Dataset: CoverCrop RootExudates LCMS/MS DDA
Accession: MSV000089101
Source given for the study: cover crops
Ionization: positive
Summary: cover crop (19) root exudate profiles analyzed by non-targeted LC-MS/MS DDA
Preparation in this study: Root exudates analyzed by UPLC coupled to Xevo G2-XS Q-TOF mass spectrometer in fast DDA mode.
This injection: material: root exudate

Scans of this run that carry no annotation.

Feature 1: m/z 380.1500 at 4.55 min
363.180(35)
303.087(25)
293.167(39)
292.266(25)
207.063(45)
149.022(74)
141.075(24)
125.032(25)
98.071(100)
81.072(22)

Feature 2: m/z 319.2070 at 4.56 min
274.220(8)
237.162(11)
231.201(7)
219.150(71)
216.176(9)
152.145(12)
137.082(13)
137.072(100)
121.033(11)
109.076(26)

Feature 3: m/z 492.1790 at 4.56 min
345.149(100)
327.141(89)
242.123(96)
233.057(50)
217.089(38)
179.054(59)
179.045(83)
167.109(94)
162.023(99)
149.098(81)

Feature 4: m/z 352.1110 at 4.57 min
335.234(2)
311.189(3)
295.147(2)
208.071(3)
207.077(6)
207.066(24)
150.028(4)
149.024(100)
121.030(3)
67.053(2)

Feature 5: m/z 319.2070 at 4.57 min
302.181(15)
232.219(13)
230.193(30)
220.163(21)
219.151(100)
216.187(17)
216.173(12)
137.072(68)
133.106(16)
109.077(36)

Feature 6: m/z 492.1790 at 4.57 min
345.156(44)
345.144(21)
327.134(38)
242.121(34)
233.063(25)
179.049(100)
167.109(70)
162.023(77)
149.099(28)
131.087(18)

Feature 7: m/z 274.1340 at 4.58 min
260.066(8)
187.076(15)
170.126(6)
170.116(8)
116.034(20)
99.027(6)
98.025(100)
88.042(8)
83.088(9)
72.046(6)

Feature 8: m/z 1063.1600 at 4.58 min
1047.424(61)
992.380(51)
960.738(54)
949.575(52)
738.365(55)
674.328(54)
625.633(61)
211.150(100)
210.062(55)
177.069(49)

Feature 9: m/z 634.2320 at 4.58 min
629.963(2)
617.246(4)
616.227(6)
307.026(8)
306.022(100)
291.202(7)
291.187(2)
233.009(3)

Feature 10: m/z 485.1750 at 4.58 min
467.321(67)
449.327(32)
449.310(71)
390.217(27)
369.254(100)
323.141(42)
207.076(31)
175.125(64)
175.117(40)
158.093(43)

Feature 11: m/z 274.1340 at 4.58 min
187.077(15)
170.122(11)
159.080(7)
152.104(6)
121.028(7)
116.036(16)
98.025(100)
88.040(9)
83.087(12)
70.030(7)

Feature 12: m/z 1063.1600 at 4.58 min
1022.966(48)
975.025(70)
959.388(43)
872.660(45)
865.711(100)
779.250(40)
647.358(61)
634.672(40)
600.303(46)
534.159(45)
